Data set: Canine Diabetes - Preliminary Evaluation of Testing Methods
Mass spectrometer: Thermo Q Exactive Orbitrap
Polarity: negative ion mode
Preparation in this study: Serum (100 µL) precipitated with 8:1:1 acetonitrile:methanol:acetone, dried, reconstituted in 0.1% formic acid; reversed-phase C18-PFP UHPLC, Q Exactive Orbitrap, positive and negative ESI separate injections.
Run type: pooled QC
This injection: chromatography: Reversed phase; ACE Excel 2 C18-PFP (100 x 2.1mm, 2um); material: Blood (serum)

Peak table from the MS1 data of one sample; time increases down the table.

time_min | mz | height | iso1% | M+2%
2.14 | 88.8991 | 9.7e4 | - | -
2.14 | 246.9704 | 5.1e4 | - | -
2.14 | 374.9128 | 4.5e4 | - | -
2.15 | 121.0295 | 4.7e4 | - | -
2.15 | 111.9733 | 3.7e4 | - | -
2.15 | 138.9648 | 4.5e4 | - | -
2.16 | 89.0751 | 1.1e5 | - | -
2.16 | 208.9168 | 6.0e4 | - | -
2.16 | 334.9198 | 1.1e5 | - | -
2.16 | 231.9781 | 4.5e4 | - | -
2.17 | 255.8219 | 4.6e4 | - | -
2.17 | 530.8794 | 3.7e4 | - | -
2.17 | 204.9794 | 1.2e5 | - | -
2.17 | 160.9178 | 6.3e4 | - | -
2.17 | 136.9323 | 5.5e4 | - | -
2.18 | 166.9243 | 6.4e4 | - | -
2.19 | 144.9916 | 3.6e4 | - | -
2.21 | 188.9128 | 2.6e5 | - | -
2.21 | 144.9229 | 8.1e4 | - | -
2.21 | 341.0538 | 4.3e4 | - | -
2.22 | 260.0453 | 3.6e4 | - | -
2.22 | 147.0298 | 6.7e4 | - | -
2.22 | 92.9743 | 5.8e4 | - | -
2.22 | 157.9786 | 4.0e4 | - | -
2.23 | 84.9903 | 2.2e5 | - | -
2.23 | 209.0130 | 1.5e5 | 7 | -
2.23 | 193.0170 | 1.2e5 | - | -
2.23 | 382.9598 | 8.0e4 | - | -
2.23 | 206.9722 | 7.2e4 | - | -
2.23 | 118.9923 | 4.4e4 | - | -
2.23 | 246.9448 | 4.3e4 | - | -
2.23 | 308.9151 | 4.2e4 | - | -
2.23 | 126.9872 | 4.2e4 | - | -
2.23 | 231.9316 | 4.1e4 | - | -
2.23 | 226.9276 | 3.6e4 | - | -
2.23 | 198.9363 | 2.4e5 | - | -
2.23 | 179.0018 | 1.4e5 | - | -
2.23 | 287.0626 | 1.3e5 | 9 | -
2.23 | 202.9997 | 9.3e4 | - | -
2.23 | 294.9803 | 9.2e4 | - | -
2.23 | 277.0332 | 8.0e4 | - | -
2.23 | 224.9626 | 7.0e4 | - | -
2.23 | 147.0122 | 5.8e4 | - | -
2.23 | 247.0232 | 5.1e4 | - | -
2.23 | 148.9913 | 4.4e4 | - | -
2.23 | 237.0242 | 4.1e4 | - | -
2.23 | 96.0087 | 4.1e4 | - | -
2.23 | 308.9597 | 4.0e4 | - | -
2.23 | 308.9362 | 3.7e4 | - | -
2.23 | 258.9154 | 3.7e4 | - | -
2.24 | 77.0060 | 1.3e5 | - | -
2.24 | 140.9861 | 9.3e4 | - | -
2.24 | 237.0014 | 9.1e4 | - | -
2.24 | 246.9891 | 7.8e4 | - | -
2.24 | 91.0218 | 7.2e4 | - | -
2.24 | 199.0280 | 5.1e4 | - | -
2.24 | 170.9412 | 4.7e4 | - | -
2.24 | 222.9815 | 4.3e4 | - | -
2.24 | 90.9857 | 3.9e4 | - | -
2.24 | 112.9550 | 3.8e4 | - | -
2.24 | 149.0090 | 2.5e5 | 4 | -
2.24 | 138.9706 | 2.3e5 | - | -
2.24 | 178.9774 | 1.5e5 | - | -
2.24 | 163.0070 | 1.4e5 | - | -
2.24 | 125.9503 | 1.0e5 | - | -
2.24 | 89.0755 | 1.0e5 | - | -
2.24 | 257.0520 | 9.3e4 | - | -
2.24 | 94.9803 | 8.1e4 | - | -
2.24 | 331.0525 | 6.3e4 | - | -
2.24 | 286.9332 | 5.5e4 | - | -
2.24 | 152.9861 | 5.1e4 | - | -
2.24 | 231.8945 | 4.8e4 | - | -
2.24 | 263.0008 | 4.3e4 | - | -
2.24 | 150.9828 | 4.2e4 | - | -
2.24 | 243.0365 | 3.6e4 | - | -
2.24 | 166.9655 | 3.5e4 | - | -
2.24 | 168.9812 | 2.2e5 | - | -
2.24 | 194.9272 | 1.7e5 | - | -
2.24 | 89.0111 | 1.6e5 | - | -
2.24 | 103.0034 | 1.1e5 | - | -
2.24 | 88.9011 | 6.7e4 | - | -
2.24 | 119.9761 | 4.2e4 | - | -
2.24 | 188.9992 | 3.8e4 | - | -
2.25 | 140.9686 | 5.2e4 | - | -
2.25 | 119.0172 | 3.7e4 | - | -
2.25 | 240.9277 | 1.7e5 | - | -
2.25 | 82.9713 | 9.3e4 | - | -
2.25 | 338.9700 | 8.7e4 | - | -
2.25 | 132.8679 | 6.8e4 | - | -
2.25 | 310.9314 | 4.0e4 | - | -
2.25 | 105.0190 | 1.1e5 | - | -
2.25 | 211.0019 | 6.7e4 | - | -
2.26 | 76.0389 | 1.7e5 | - | -
2.26 | 103.0221 | 6.4e4 | - | -
2.26 | 227.0203 | 4.1e4 | - | -
2.26 | 120.0294 | 2.1e5 | - | -
2.26 | 189.0200 | 1.5e5 | - | -
2.26 | 204.9856 | 6.6e4 | - | -
2.27 | 88.9650 | 2.3e5 | - | -
2.28 | 143.0145 | 4.2e4 | - | -
